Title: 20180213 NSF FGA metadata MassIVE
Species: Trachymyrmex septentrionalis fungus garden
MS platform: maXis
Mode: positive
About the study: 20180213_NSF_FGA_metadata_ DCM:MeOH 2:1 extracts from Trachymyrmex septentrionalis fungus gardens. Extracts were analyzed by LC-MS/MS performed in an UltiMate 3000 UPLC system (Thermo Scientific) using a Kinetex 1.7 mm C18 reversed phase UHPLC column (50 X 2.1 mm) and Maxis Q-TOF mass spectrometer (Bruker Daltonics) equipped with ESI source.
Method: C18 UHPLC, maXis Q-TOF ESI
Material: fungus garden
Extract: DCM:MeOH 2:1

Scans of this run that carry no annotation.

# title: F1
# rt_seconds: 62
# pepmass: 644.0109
mz	norm. int.
644.0017	100.00
637.9722	2.99
622.0405	8.73
603.0167	10.10
602.0220	45.85
600.9549	5.05
599.9973	4.79
599.9544	5.82
589.7228	2.74
582.0212	3.34
577.8497	5.05
557.9227	6.33
543.0015	3.76
541.9824	5.99
538.0038	3.16
517.9872	4.28
497.9928	3.68
455.9819	4.71
454.0008	4.62
439.9706	7.27
391.9867	2.48
301.3619	2.48
289.9608	5.65

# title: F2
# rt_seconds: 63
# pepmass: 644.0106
mz	norm. int.
644.0064	100.00
639.9855	3.71
639.9514	3.47
621.9637	4.36
619.9607	8.56
615.9478	3.31
604.0428	5.08
603.0202	11.87
602.0669	5.89
602.0161	18.57
582.0137	4.60
577.9551	4.68
521.9919	5.49
521.0107	3.23
499.9898	3.55
479.9848	6.70
476.9909	6.54
473.9762	7.26
457.9837	3.07
455.9810	6.21
439.8001	3.63
420.7463	9.12
410.8837	5.00
378.9576	4.28
365.8964	5.33
329.1380	3.23
291.9639	5.97
186.8928	4.20

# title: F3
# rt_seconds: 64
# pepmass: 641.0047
mz	norm. int.
637.9819	16.77
604.0493	7.36
603.0355	43.77
602.1259	19.84
602.0223	100.00
582.0021	12.88
561.9968	8.59
517.9568	14.11
510.3132	16.15
464.8921	18.81
460.9334	10.43
395.9677	7.98

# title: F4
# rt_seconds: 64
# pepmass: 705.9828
mz	norm. int.
705.9780	100.00
690.0193	8.83
685.9803	18.84
666.0563	9.22
646.0300	5.45
645.0091	17.53
644.0702	5.07
644.0073	53.52
622.0273	7.01
617.5440	5.71
606.6278	8.31
603.0098	5.19
602.0905	9.61
602.0280	36.23
582.0214	18.44
533.9556	7.66
522.0093	7.92
472.7844	10.00
459.9655	5.07
336.9488	7.01
279.1031	12.99
252.8589	3.51
247.0643	5.71
168.9267	7.53

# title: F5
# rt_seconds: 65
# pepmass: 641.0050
mz	norm. int.
641.0088	7.63
637.9852	3.50
619.9564	4.67
603.0332	14.55
602.9785	3.42
602.0959	4.67
602.0237	100.00
601.9731	9.88
583.0081	5.37
566.9238	3.50
562.6405	6.54
561.9985	7.86
540.0114	9.65
518.0075	3.58
480.9701	3.42
457.9877	6.46
452.8185	3.97
365.1212	7.78
311.9963	7.70
299.9756	8.33

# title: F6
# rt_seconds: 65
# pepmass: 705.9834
mz	norm. int.
705.9799	100.00
688.0399	8.33
685.9666	14.62
679.9988	10.53
665.9661	10.09
661.9649	4.68
646.0312	10.24
645.0180	26.46
644.0148	90.04
638.0073	7.02
622.0507	9.94
617.9701	9.21
603.0215	8.77
602.0271	49.85
599.9450	7.75
596.1121	8.33
582.0032	12.13
565.0268	6.73
553.9560	6.87
538.0316	5.41
494.0850	10.38
360.9238	8.48
330.0582	7.17

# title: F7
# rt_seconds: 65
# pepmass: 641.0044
mz	norm. int.
637.9625	6.81
607.1953	6.68
606.8269	6.41
604.0109	11.48
603.0256	10.82
602.1412	4.27
602.0840	19.23
602.0254	100.00
601.9596	6.68
583.0329	8.14
582.0171	6.94
581.8747	6.14
562.8259	8.01
545.2047	4.81
539.9976	6.41
539.0153	9.08
492.2860	7.07
457.0942	10.14
433.1347	7.07
418.9882	11.61
337.0848	8.41
309.9921	18.03
289.9747	10.68
158.9644	9.48

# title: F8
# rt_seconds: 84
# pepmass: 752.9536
mz	norm. int.
729.9373	10.35
718.9823	12.17
717.9704	17.44
713.8899	12.37
711.9255	25.76
706.9777	10.75
705.9877	100.00
697.8920	13.79
695.9675	16.43
691.9195	15.82
685.9971	12.78
675.9213	10.55
674.9326	10.75
637.9539	13.39
624.0400	15.21
623.0400	10.96
602.0253	47.46
539.9945	23.94
524.7312	16.43
514.7559	10.55
510.9526	13.79
496.7560	10.75
475.9898	18.66
461.1229	15.01
452.7477	15.01
416.0098	14.00
415.9593	10.55
341.8575	12.17

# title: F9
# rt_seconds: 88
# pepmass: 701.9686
mz	norm. int.
685.9580	4.25
645.2029	3.25
644.1719	4.50
644.0089	100.00
643.9056	4.63
639.9664	7.76
602.0272	8.89
581.0254	6.13
562.0051	8.14
419.8832	9.26
401.1102	10.39
340.1659	3.38
186.0235	8.14

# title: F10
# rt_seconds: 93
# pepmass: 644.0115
mz	norm. int.
644.0081	100.00
641.0101	11.83
640.9725	9.16
639.9997	10.30
639.9619	13.75
637.9802	11.45
627.1739	11.07
621.9833	16.22
603.0244	12.40
602.8251	16.22
602.0137	46.00
589.7795	17.94
574.0316	11.83
539.9980	16.22
513.9620	12.98
497.9790	12.78
475.9833	10.50
457.9784	10.30
448.8083	8.78
431.7761	12.78
414.9587	13.55
396.9572	15.65
393.9624	11.07
380.7500	13.17
352.9659	11.83
351.9942	12.78
315.1150	9.92
248.9021	8.40

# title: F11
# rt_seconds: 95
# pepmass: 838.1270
mz	norm. int.
705.9705	7.81
689.7455	17.49
685.3271	7.13
659.9811	6.62
645.0250	8.15
644.0193	39.72
623.0315	36.16
622.0375	100.00
621.8333	11.04
556.8987	10.69
541.1016	8.83
540.0089	11.88
532.7966	14.94
516.7239	8.49
485.7281	9.00
470.8243	10.02
428.9776	10.19
221.8912	10.69
219.1071	10.53
218.1074	18.85
217.1011	15.45
214.9196	10.53
146.1870	6.79
144.1457	16.98
144.0810	46.68
132.0860	11.55

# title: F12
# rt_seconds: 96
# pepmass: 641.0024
mz	norm. int.
640.9949	56.54
631.7773	7.02
619.9843	8.38
603.0447	22.41
602.4656	5.07
602.1024	6.43
602.0244	100.00
597.9622	7.80
540.0202	12.67
528.7816	7.02
520.0161	6.63
518.0047	17.35
481.7641	7.41
477.9872	5.85
360.8713	14.23
325.1669	9.16
301.9506	14.43
300.9168	8.97

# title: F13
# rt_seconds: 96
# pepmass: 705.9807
mz	norm. int.
705.9780	89.89
685.9667	18.46
645.0133	8.46
644.0638	6.41
644.0085	100.00
625.9332	5.64
603.0204	7.43
602.2124	6.41
602.0217	52.05
601.9126	8.20
582.0651	8.33
582.0139	22.95
576.1176	8.20
569.1902	7.56
552.0226	8.59
541.8060	8.20
538.0018	5.38
530.1104	8.97
529.0001	8.33
517.9501	12.70
512.7903	6.15
497.9987	6.41
481.7585	6.79
454.1888	7.43
360.8357	6.54
354.8728	6.92
348.9608	11.66
290.9206	8.20

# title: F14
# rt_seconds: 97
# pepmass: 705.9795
mz	norm. int.
705.9763	100.00
685.9755	5.21
684.5767	7.39
677.9877	6.06
677.8864	5.09
662.9852	7.28
645.0244	14.18
644.0080	91.26
640.0027	11.88
639.9606	11.03
637.9548	6.67
622.0341	14.43
619.9615	13.33
612.9711	8.73
603.0451	4.00
602.0246	20.24
599.9528	5.94
584.9536	4.49
582.1267	11.03
582.0100	17.33
577.8046	4.97
573.9708	6.54
518.0597	9.45
498.0185	14.31
470.7478	4.49
423.9122	7.03
300.9141	6.54

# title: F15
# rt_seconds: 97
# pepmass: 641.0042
mz	norm. int.
641.0046	15.15
639.0073	6.60
624.0353	6.27
620.0653	10.06
617.9696	9.42
603.0203	7.79
602.1235	6.71
602.0229	100.00
589.8489	7.25
581.9964	6.82
554.4649	4.98
542.0212	6.38
540.0023	12.66
535.7700	6.27
525.7979	6.82
523.0128	6.27
517.9969	7.25
476.0519	9.31
475.9964	13.21
474.7966	11.47
456.0552	5.52
446.8030	8.44
428.8393	4.98
403.8272	5.84
333.8546	6.60
327.2260	7.79
167.9976	8.01
164.9291	7.46

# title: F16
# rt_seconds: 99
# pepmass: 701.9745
mz	norm. int.
685.9714	9.84
645.0139	25.68
643.9973	100.00
622.2818	5.10
622.0273	15.66
602.0231	30.42
497.9911	16.39
485.0160	7.10
484.8564	10.75
315.9715	10.38
302.9231	10.20

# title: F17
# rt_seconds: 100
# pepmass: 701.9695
mz	norm. int.
685.9828	16.27
661.0118	9.90
645.9817	7.72
644.0115	100.00
643.9301	6.21
602.0289	19.13
542.0038	9.39
525.9198	9.56
504.7064	11.74
471.7190	8.22
436.7262	9.90
403.8571	16.61
327.8271	5.37
320.9876	15.10
287.0693	13.26
276.1556	12.08

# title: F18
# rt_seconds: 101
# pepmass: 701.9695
mz	norm. int.
645.0203	9.58
644.0060	100.00
617.9805	4.72
602.0322	22.94
600.1910	9.45
582.0346	11.88
523.0106	11.88
513.8080	10.12
476.0001	12.55
459.9262	6.61

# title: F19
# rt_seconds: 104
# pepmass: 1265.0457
mz	norm. int.
1150.8456	4.10
960.5214	5.58
889.7138	5.47
646.0747	5.47
645.9913	8.84
645.0641	4.32
645.0013	25.05
644.3120	6.32
644.0928	4.53
644.0079	100.00
622.0272	10.63
594.6270	3.58
586.7033	5.16
576.6556	5.16
562.7614	9.69
537.7476	5.16
458.9574	3.16
376.8179	5.05

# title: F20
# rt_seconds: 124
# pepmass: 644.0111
mz	norm. int.
644.0056	100.00
641.4976	6.62
641.0374	7.31
639.9447	7.42
630.9850	10.27
620.9640	10.50
603.0257	11.65
602.9844	9.47
602.1384	10.39
602.0228	81.30
599.9519	6.28
582.0237	17.00
550.1249	8.22
541.9944	9.02
538.0066	6.62
474.9132	6.73
459.3781	6.73
457.9429	5.71
454.7410	5.94
418.6580	5.94
393.9594	7.88
375.7808	7.53
351.9705	6.85
331.9618	9.47
261.9474	8.33
247.9368	7.19
145.0140	8.45
101.9858	7.76

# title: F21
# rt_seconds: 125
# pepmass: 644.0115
mz	norm. int.
644.0139	88.48
639.9506	7.08
622.0232	11.14
619.9977	7.73
617.9682	5.90
603.0226	14.42
602.8802	6.42
602.0272	100.00
601.9363	7.21
583.0134	14.03
582.0166	5.51
561.9889	6.29
541.9930	13.50
540.9999	7.47
540.0043	10.49
539.0120	10.88
530.1150	11.27
518.7584	6.03
494.7429	7.08
469.1723	11.14
455.9971	6.56
435.9714	7.08
420.8498	7.47
417.9839	9.05
356.0200	6.03
344.9556	9.83
247.9783	11.14
229.9211	10.75

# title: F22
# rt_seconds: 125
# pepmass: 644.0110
mz	norm. int.
644.0073	100.00
639.9577	25.42
637.9508	15.00
619.9077	11.15
619.8329	7.73
617.9587	8.76
603.0342	24.51
602.9823	12.93
602.0147	83.50
582.0388	22.00
562.0300	13.53
550.2529	9.21
541.9969	8.32
517.9979	14.42
481.6806	10.70
407.8918	14.11
379.9753	11.89
373.7849	8.76
331.9399	11.89
330.9278	8.76
327.9565	13.38
321.9291	9.51
296.9274	8.32
291.0851	14.27
287.9483	15.60
259.9749	17.38
188.0084	18.58
168.9710	15.00

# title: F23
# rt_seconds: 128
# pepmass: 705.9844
mz	norm. int.
705.9819	100.00
686.9927	16.53
685.9722	23.75
678.0035	9.47
661.0355	4.50
659.9761	6.74
652.4520	5.14
645.0112	11.72
644.0083	78.66
640.9669	6.42
639.9786	11.08
622.0056	6.42
603.0393	13.81
602.0244	23.60
593.9678	10.11
582.0090	11.08
566.7270	9.31
555.9585	7.39
538.0109	8.18
519.9979	8.18
517.9982	8.18
440.0418	9.31
403.2011	8.03
401.0281	6.74
389.9853	5.30
358.9056	10.27
282.8667	9.31
264.0760	14.12

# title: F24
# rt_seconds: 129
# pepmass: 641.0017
mz	norm. int.
641.0056	29.88
631.0129	8.03
619.9520	8.13
603.0418	12.30
603.0007	5.08
602.2972	3.56
602.0258	100.00
582.0361	16.87
581.2916	7.01
562.9988	7.82
543.0085	4.57
540.0088	7.21
520.0043	5.39
517.9993	16.97
493.2306	4.27
477.9970	3.45
458.9622	7.12
435.9745	5.69
432.0681	5.59
373.9521	7.72
340.0061	12.40
327.7346	11.38
317.9975	10.88
300.9877	6.81
292.9287	6.20
270.0004	6.40

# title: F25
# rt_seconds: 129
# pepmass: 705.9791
mz	norm. int.
705.9771	70.17
690.0022	10.31
685.9792	30.93
679.9707	6.15
659.9894	6.51
645.0063	24.95
644.0031	61.87
643.7791	4.88
622.0475	33.98
622.0040	12.48
613.1735	5.97
606.2340	6.33
603.0200	27.86
602.0222	100.00
601.5618	8.32
601.3873	10.13
582.0142	11.21
579.9644	5.06
566.8364	11.93
521.1581	16.64
510.0590	7.05
473.9203	6.87
422.8369	9.41
351.9714	7.23
343.0185	16.46
313.3031	10.13

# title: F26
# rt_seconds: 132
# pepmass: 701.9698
mz	norm. int.
665.9198	15.42
645.0002	9.44
644.0141	100.00
640.0647	9.63
602.0398	31.03
601.9457	17.15
600.5333	5.40
599.0894	7.32
582.0079	11.76
564.9311	18.30
560.6375	14.83
548.8489	13.49
534.9744	12.52
524.2511	11.18
380.8901	12.33
373.9669	17.15
364.8735	23.89
331.9608	11.37
326.4004	13.29
225.0461	17.35

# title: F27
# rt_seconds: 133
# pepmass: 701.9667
mz	norm. int.
699.4439	5.16
698.9849	8.90
694.0035	12.28
691.9806	9.61
685.9633	6.94
678.9862	6.41
663.1875	9.25
647.1051	8.01
645.0136	25.44
644.0101	100.00
622.0241	12.46
602.5440	6.41
602.0117	14.23
601.1937	8.36
582.0081	11.21
575.9551	7.47
518.0076	7.12
482.7997	7.29
424.7503	6.94
397.2730	5.51
354.0154	20.46
351.7634	10.32
307.9970	13.53
295.1060	10.68

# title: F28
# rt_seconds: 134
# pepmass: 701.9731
mz	norm. int.
665.9650	12.73
645.0139	11.41
644.5207	4.94
644.0042	100.00
641.9579	21.11
641.0047	23.95
602.0121	5.70
601.9769	8.56
582.0327	10.64
534.9429	15.59
466.2018	11.03
458.7624	11.03
439.9966	14.26
381.0775	9.70
361.0124	19.40
288.0307	11.79

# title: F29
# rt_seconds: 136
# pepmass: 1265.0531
mz	norm. int.
1160.5499	4.34
1153.4106	4.42
1149.4424	4.76
1113.3307	5.44
1070.7966	4.59
987.8863	7.48
822.2842	10.03
779.9265	4.59
767.1524	5.27
646.0068	11.22
645.0206	36.74
644.0085	100.00
643.9437	3.66
600.9908	3.40
598.6699	4.51
576.8202	6.21
564.8276	3.74
460.8146	3.66
218.1094	5.61
216.9126	4.25
138.9059	5.87

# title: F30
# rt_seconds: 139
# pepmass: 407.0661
mz	norm. int.
398.1776	8.97
330.8487	4.94
323.2209	14.47
296.1535	10.62
268.8419	10.99
218.0701	5.86
217.0159	11.54
216.0232	19.23
215.0250	100.00
214.9971	22.89
172.0631	8.42

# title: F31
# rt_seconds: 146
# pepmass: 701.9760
mz	norm. int.
685.9801	16.60
645.0007	16.25
644.8182	15.70
644.0109	100.00
643.9591	15.88
643.8043	10.11
622.0155	9.93
602.8992	5.05
602.0205	44.21
581.9879	17.33
573.1360	11.91
550.9175	6.50
544.8505	11.01
540.0132	7.22
538.0187	7.22
518.0034	12.46
487.2069	16.25
458.7172	13.00
433.9205	7.40
428.7052	11.73
417.9728	18.41
406.8323	8.30
284.9089	12.27

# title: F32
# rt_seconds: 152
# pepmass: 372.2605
mz	norm. int.
360.2523	56.49
353.9528	92.58
335.0456	50.00
334.6981	40.75
331.9954	58.35
331.2402	81.49
327.9450	59.28
311.9269	78.71
310.9321	60.21
309.9878	37.04
295.7807	53.71
282.9832	74.07
274.0311	62.06
270.9860	100.00
250.9270	51.86
249.9226	56.49
244.9276	70.36
140.9510	47.22
135.0814	69.43

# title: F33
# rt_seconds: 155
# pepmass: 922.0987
mz	norm. int.
900.9067	4.24
867.0172	3.13
860.3315	5.29
820.8204	3.00
802.9359	3.59
802.7729	3.79
772.4268	5.49
745.1745	3.66
723.9280	3.72
720.1458	3.99
651.1197	3.40
644.0252	5.36
578.8451	6.79
576.6772	3.53
565.9070	5.29
560.4951	4.57
559.0784	3.27
510.9209	5.09
323.0552	5.94
318.8159	4.31
302.0843	15.42
301.0715	100.00
277.0585	3.85
260.8978	3.99
257.0705	5.22
222.8984	3.79
209.8941	5.36
207.9768	6.01

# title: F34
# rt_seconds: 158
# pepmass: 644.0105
mz	norm. int.
644.0059	83.25
639.9705	13.24
624.0018	7.62
621.9864	6.80
621.8249	6.92
617.9579	11.96
615.9891	7.50
604.0447	12.07
603.9918	12.31
603.0299	28.37
602.0211	100.00
582.0067	20.86
563.1541	10.67
555.9480	8.44
522.0246	6.33
519.9941	14.89
518.0094	7.62
501.9995	6.33
481.9728	8.80
462.9196	7.74
457.0042	9.38
435.9751	9.03
435.0784	7.97
380.1217	11.72
350.9631	6.68
331.9579	10.90
311.9547	13.95
226.9097	7.86

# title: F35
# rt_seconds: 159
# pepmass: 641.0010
mz	norm. int.
641.0001	29.42
639.3703	5.32
631.0012	4.54
619.9856	3.70
603.9927	4.62
603.0428	12.56
602.0227	100.00
601.9319	3.62
582.0230	4.62
562.0111	7.55
551.1462	4.85
547.2798	5.78
542.0023	4.08
536.2054	3.39
524.8440	3.78
519.0176	5.86
475.9920	3.54
351.9601	4.39
339.0005	5.70
338.0581	4.93
322.0841	7.09
318.9931	5.01
316.9934	7.40
280.0734	4.54
162.0139	4.93

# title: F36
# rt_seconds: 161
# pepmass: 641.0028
mz	norm. int.
640.9940	19.17
622.0905	5.31
605.2252	5.00
603.0246	15.25
602.0219	100.00
601.9525	4.46
601.8779	4.77
582.0267	12.32
562.0069	6.62
542.1813	5.00
542.0240	4.77
541.0155	3.62
538.0081	4.46
519.9922	7.01
518.0235	6.46
482.9873	3.93
479.9745	4.46
428.4855	5.62
425.2973	4.39
386.8760	3.70
383.9918	8.31
374.9708	5.31
328.0009	4.46
327.1706	3.85
310.0145	7.54
307.9530	5.85
252.9846	4.77
147.9482	5.70

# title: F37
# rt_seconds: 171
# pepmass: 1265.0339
mz	norm. int.
1060.4783	5.71
1040.8235	6.44
1040.4650	9.81
1010.9396	5.42
950.5366	11.13
861.9519	8.93
774.6966	9.22
662.6635	8.05
646.9561	7.03
646.0042	12.30
645.0067	4.68
644.9486	4.39
644.9077	9.37
644.0887	9.22
644.0056	100.00
643.8881	5.71
622.0474	5.86
614.6867	8.49
598.7698	12.01
548.7816	6.88
525.8259	4.39
472.7863	8.78

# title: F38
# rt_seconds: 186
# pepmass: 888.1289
mz	norm. int.
769.3895	6.23
755.7847	4.63
705.9923	7.65
700.9882	3.59
697.9785	6.33
648.8495	3.49
646.0123	7.65
645.0106	27.00
644.0132	100.00
575.9476	7.18
505.1362	3.49
503.4207	6.99
497.9818	5.29
495.1337	5.10
471.5532	3.78
436.7188	4.72
387.0057	5.19
319.9982	3.40
278.8859	7.37
268.1170	6.70
267.1138	37.87
267.0679	6.42
266.0943	7.27
258.8931	5.19
246.1003	7.75
227.0293	7.08
168.8623	7.46
125.0970	10.48

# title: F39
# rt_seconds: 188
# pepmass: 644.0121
mz	norm. int.
644.0072	46.17
639.9731	30.37
618.9545	6.20
603.0248	6.57
602.0242	100.00
583.1207	8.94
582.0135	17.43
562.0429	6.75
542.0097	6.57
538.0203	6.02
522.0046	9.03
518.0240	6.48
442.2974	9.03
433.1363	8.21
377.9491	9.22
375.0334	7.21
372.9293	8.39
369.9757	5.84
312.9329	5.84
299.9865	8.48
285.9546	6.66
248.9179	10.58
241.9090	6.66
236.9185	6.29
218.9681	10.03
167.9985	8.21
156.0744	9.49
133.0963	8.21

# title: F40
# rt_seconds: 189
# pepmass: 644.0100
mz	norm. int.
644.0115	44.17
641.5033	10.87
640.9935	10.78
640.9548	5.87
639.9704	17.18
637.9650	6.05
621.9863	5.61
619.9657	7.71
603.0244	27.00
602.0250	100.00
582.0220	12.01
562.0307	7.01
561.9843	8.50
553.2416	5.44
543.0219	8.85
541.9976	5.61
539.9995	10.34
518.0311	6.22
517.9942	8.50
516.8267	8.15
478.9904	9.47
455.9970	8.50
448.0124	9.03
407.7965	6.75
334.0201	7.80
324.0582	9.20
310.9635	7.28
125.9862	11.48

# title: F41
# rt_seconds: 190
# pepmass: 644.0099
mz	norm. int.
644.0089	82.37
619.9621	9.98
618.1119	8.70
617.9872	7.64
604.0253	10.40
603.0272	45.75
602.0203	100.00
599.9146	11.36
593.0286	6.90
584.0336	6.69
582.0185	22.51
562.0188	11.36
543.0168	7.01
539.9907	6.90
522.0030	13.27
517.9971	10.19
498.3067	7.01
491.2597	7.22
454.0188	7.54
393.9751	9.13
393.9495	8.17
343.1024	8.49
331.9500	8.81
310.0102	7.86
243.9171	9.13
126.0293	6.79
123.9919	9.13
99.9916	11.79

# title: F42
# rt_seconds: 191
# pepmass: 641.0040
mz	norm. int.
640.9952	14.06
638.0531	3.01
637.9795	3.01
622.0192	8.91
619.9826	4.43
617.9528	4.25
603.1038	5.62
603.0357	10.72
602.0212	100.00
601.9125	5.84
600.0609	3.23
582.0120	9.53
562.0114	5.79
543.0047	5.62
541.9969	4.20
540.9864	5.05
538.0110	3.74
534.9815	3.06
518.0776	4.54
518.0062	8.96
463.1978	4.65
373.9976	3.40
364.2224	3.69
357.1700	5.73
327.1124	4.03
311.9487	3.46
240.9198	4.48
186.9588	4.20

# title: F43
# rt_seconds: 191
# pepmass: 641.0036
mz	norm. int.
640.9991	22.73
637.9677	4.61
631.4921	3.14
630.9919	3.95
604.0960	5.22
604.0443	3.09
603.3427	6.02
603.0203	14.48
602.0208	100.00
597.9645	3.09
561.9947	3.75
540.0099	7.54
536.8357	6.88
521.9979	4.25
518.0045	3.70
502.9983	3.34
455.9790	5.11
437.9738	3.34
434.0058	3.49
394.9698	3.44
393.9974	3.65
372.9563	4.96
350.8032	4.81
338.9195	3.80
334.8921	3.80
319.9946	4.46
300.9703	4.10

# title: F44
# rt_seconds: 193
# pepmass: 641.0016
mz	norm. int.
641.0079	15.88
637.9700	7.35
619.9576	3.32
617.9754	3.32
605.0228	4.92
603.0202	13.39
602.1198	4.21
602.0198	100.00
601.8893	4.03
582.0167	9.00
577.9508	4.32
563.0073	3.91
539.9982	6.63
519.8030	3.79
517.9848	3.02
513.2194	4.21
477.9961	3.32
464.7497	3.67
455.9843	3.91
443.5358	4.62
435.2079	4.80
424.9997	4.39
415.9678	3.85
334.0003	4.44
290.9863	4.39
288.9352	3.20

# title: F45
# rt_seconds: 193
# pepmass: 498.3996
mz	norm. int.
457.4251	4.80
455.3480	4.20
454.3450	34.86
453.3473	100.00
436.4057	5.76
435.4731	4.98
435.3309	40.80
338.2331	6.72
336.2285	7.08
335.1066	3.84
326.2661	6.78
325.2985	3.60
303.1823	3.72
228.1389	5.88
227.1740	10.50
226.1916	8.40
226.1669	5.94
224.0438	5.28
211.1530	4.38
210.1454	26.56
209.1636	20.46
184.9074	4.68
182.1498	12.36
177.0764	4.92
147.1128	3.66
140.0673	5.10
128.0692	3.90
100.1058	8.64

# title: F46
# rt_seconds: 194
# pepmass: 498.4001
mz	norm. int.
475.1815	4.78
455.3576	10.38
454.3409	31.01
453.3386	100.00
435.3191	14.21
397.8034	4.64
348.0424	5.47
337.2252	11.61
336.2269	13.66
335.2399	6.42
333.8717	11.61
327.2778	23.77
324.2357	10.11
317.9274	9.01
298.0842	8.06
273.9268	21.72
226.1938	10.38
224.0079	5.60
213.0469	3.96
211.1590	13.94
210.1465	42.75
209.1734	10.38
192.1323	9.16
181.1312	7.24
171.0318	11.20

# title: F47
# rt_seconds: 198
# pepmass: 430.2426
mz	norm. int.
242.1347	7.31
217.1275	6.18
216.1228	100.00
176.0912	4.89
159.0632	44.21
123.1379	3.15
123.1148	14.87
121.1005	3.60
115.0365	15.65
99.0406	6.07

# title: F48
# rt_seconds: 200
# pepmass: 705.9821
mz	norm. int.
705.9828	63.67
685.2344	12.23
679.9610	9.12
646.3635	12.41
645.0048	10.40
644.0062	100.00
640.1860	9.31
637.9800	8.76
622.0284	13.32
617.3073	10.95
603.0366	9.85
602.0286	23.54
582.0079	7.12
551.8962	6.93
551.2598	14.97
548.3002	13.32
542.9084	13.32
542.8414	8.94
528.0503	12.23
513.7736	12.04
504.8430	8.76
490.6645	7.30
476.2014	12.59
414.7730	7.85
398.8756	10.77
370.9516	17.70
222.9841	12.59
143.0366	16.42

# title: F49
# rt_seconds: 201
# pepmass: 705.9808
mz	norm. int.
701.8878	9.05
697.9975	9.05
685.9762	17.61
680.9750	12.70
659.9478	8.89
648.3535	7.93
646.0161	13.33
645.0100	34.91
644.0120	100.00
642.1906	11.11
625.9575	12.70
602.0185	32.23
582.0110	12.38
570.0479	9.68
544.7259	8.09
539.9803	7.93
537.9584	11.90
525.9056	11.11
518.0104	10.47
507.7359	11.58
467.8524	8.09
392.8441	10.16
382.0907	8.25
360.1585	9.84
290.9678	8.09
265.1864	9.36
230.1115	8.09
217.0645	14.76

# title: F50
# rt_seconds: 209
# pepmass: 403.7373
mz	norm. int.
382.0161	27.04
381.1877	36.05
345.1700	13.66
342.2325	15.29
341.2581	13.93
329.9569	16.38
325.2120	8.74
291.8079	30.58
287.1422	30.04
276.8666	26.77
269.0438	14.75
263.1313	30.86
251.0809	22.12
241.9664	22.12
239.1201	18.85
199.0879	20.76
181.0937	19.40
178.1239	22.12
133.0842	100.00
133.0634	24.85
97.9871	15.57

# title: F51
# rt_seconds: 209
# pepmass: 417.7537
mz	norm. int.
362.0948	100.00
313.2015	57.86
313.1376	59.81
301.7982	42.16
291.1058	69.63
286.0919	58.84
266.8307	32.35
212.0949	56.88
201.0181	72.56
188.9854	76.46
165.0950	94.14
143.0605	80.37
